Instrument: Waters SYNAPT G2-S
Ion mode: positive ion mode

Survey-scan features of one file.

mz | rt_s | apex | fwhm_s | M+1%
87.941 | 354 | 2.6e2 | 5 | -
97.957 | 354 | 2.5e2 | 5 | -
130.002 | 354 | 1.6e2 | 6 | -
195.114 | 354 | 1.5e2 | 5 | -
309.921 | 354 | 1.3e2 | 9 | -
141.977 | 355 | 3.2e2 | 4 | -
290.846 | 355 | 1.9e2 | 10 | -
186.947 | 355 | 1.5e2 | 7 | -
192.922 | 355 | 1.4e2 | 5 | -
237.928 | 355 | 1.3e2 | 5 | -
202.885 | 355 | 6.9e1 | 6 | -
116.972 | 355 | 2.3e2 | 5 | -
112.046 | 355 | 1.1e2 | 6 | -
348.874 | 355 | 1.1e2 | 4 | -
121.965 | 355 | 9.1e1 | 7 | -
225.099 | 356 | 2.3e2 | 8 | -
138.961 | 356 | 2.2e2 | 2 | -
134.937 | 356 | 7.7e1 | 2 | -
157.076 | 356 | 3.5e2 | 2 | -
275.874 | 356 | 2.1e2 | 5 | -
173.922 | 356 | 1.4e2 | 7 | -
109.965 | 356 | 6.4e1 | 3 | -
258.874 | 356 | 2.4e2 | 12 | -
150.120 | 356 | 1.2e2 | 3 | -
161.005 | 357 | 2.3e2 | 3 | -
113.934 | 357 | 1.7e2 | 4 | -
170.090 | 357 | 1.6e2 | 5 | -
100.928 | 357 | 1.3e2 | 24 | -
194.109 | 357 | 3.7e2 | 5 | -
245.883 | 357 | 1.7e2 | 5 | -
185.877 | 357 | 1.0e2 | 4 | -
140.955 | 358 | 2.3e2 | 4 | -
201.879 | 358 | 3.9e2 | 6 | -
191.927 | 358 | 3.2e2 | 7 | -
168.945 | 358 | 1.7e2 | 3 | -
197.121 | 358 | 1.6e2 | 7 | -
130.154 | 358 | 1.5e2 | 6 | -
260.926 | 358 | 1.2e2 | 2 | -
177.120 | 358 | 9.8e1 | 4 | -
183.104 | 359 | 2.9e2 | 3 | -
138.958 | 359 | 2.4e2 | 13 | -
257.085 | 359 | 1.0e2 | 4 | -
186.947 | 359 | 1.2e2 | 3 | -
133.080 | 359 | 1.2e2 | 7 | -
231.110 | 359 | 5.4e2 | 21 | -
301.062 | 359 | 3.4e2 | 2 | -
247.881 | 359 | 2.3e2 | 2 | -
275.877 | 359 | 2.2e2 | 6 | -
166.952 | 359 | 1.5e2 | 6 | -
428.015 | 359 | 1.5e2 | 3 | -
145.030 | 360 | 2.3e2 | 6 | -
144.076 | 360 | 4.7e2 | 4 | -
145.923 | 360 | 4.2e2 | 3 | -
229.094 | 360 | 2.6e2 | 3 | -
138.966 | 360 | 2.2e2 | 8 | -
157.996 | 360 | 1.9e2 | 5 | -
372.247 | 360 | 9.8e1 | 4 | -
131.924 | 361 | 1.6e2 | 17 | -
103.952 | 361 | 1.2e2 | 4 | -
141.977 | 362 | 2.9e2 | 4 | -
193.910 | 362 | 1.4e2 | 3 | -
169.898 | 362 | 1.4e2 | 14 | -
70.938 | 362 | 1.1e2 | 4 | -
98.968 | 362 | 1.1e2 | 4 | -
215.113 | 362 | 2.8e2 | 4 | -
307.848 | 362 | 2.7e2 | 3 | -
217.849 | 362 | 2.6e2 | 3 | -
110.956 | 362 | 2.1e2 | 4 | -
191.932 | 363 | 4.6e2 | 16 | -
181.977 | 363 | 2.6e2 | 3 | -
247.882 | 363 | 2.0e2 | 3 | -
229.131 | 363 | 2.0e2 | 3 | -
261.120 | 363 | 1.7e2 | 3 | -
152.049 | 363 | 1.7e2 | 1 | -
182.954 | 363 | 3.2e2 | 5 | -
209.970 | 363 | 1.8e2 | 2 | -
349.167 | 363 | 3.9e2 | 2 | -
114.963 | 363 | 2.6e2 | 4 | -
429.220 | 363 | 1.8e2 | 7 | -
117.955 | 364 | 1.9e2 | 14 | -
192.923 | 364 | 1.7e2 | 2 | -
109.964 | 364 | 1.4e2 | 3 | -
140.989 | 364 | 1.4e2 | 8 | -
410.010 | 364 | 1.1e2 | 4 | -
108.956 | 364 | 2.5e2 | 6 | -
177.119 | 364 | 1.6e2 | 5 | -
411.001 | 364 | 2.9e2 | 5 | -
193.920 | 364 | 1.8e2 | 4 | -
136.927 | 364 | 1.4e2 | 5 | -
166.952 | 364 | 1.3e2 | 7 | -
247.877 | 364 | 1.1e2 | 2 | -
92.962 | 364 | 8.0e1 | 4 | -
183.106 | 365 | 3.0e2 | 4 | -
213.879 | 365 | 2.8e2 | 5 | -
149.016 | 365 | 1.5e2 | 7 | -
121.966 | 365 | 1.4e2 | 4 | -
156.073 | 365 | 1.2e2 | 4 | -
138.984 | 365 | 2.0e2 | 6 | -
688.123 | 365 | 9.3e1 | 5 | -
258.876 | 367 | 2.3e2 | 5 | -
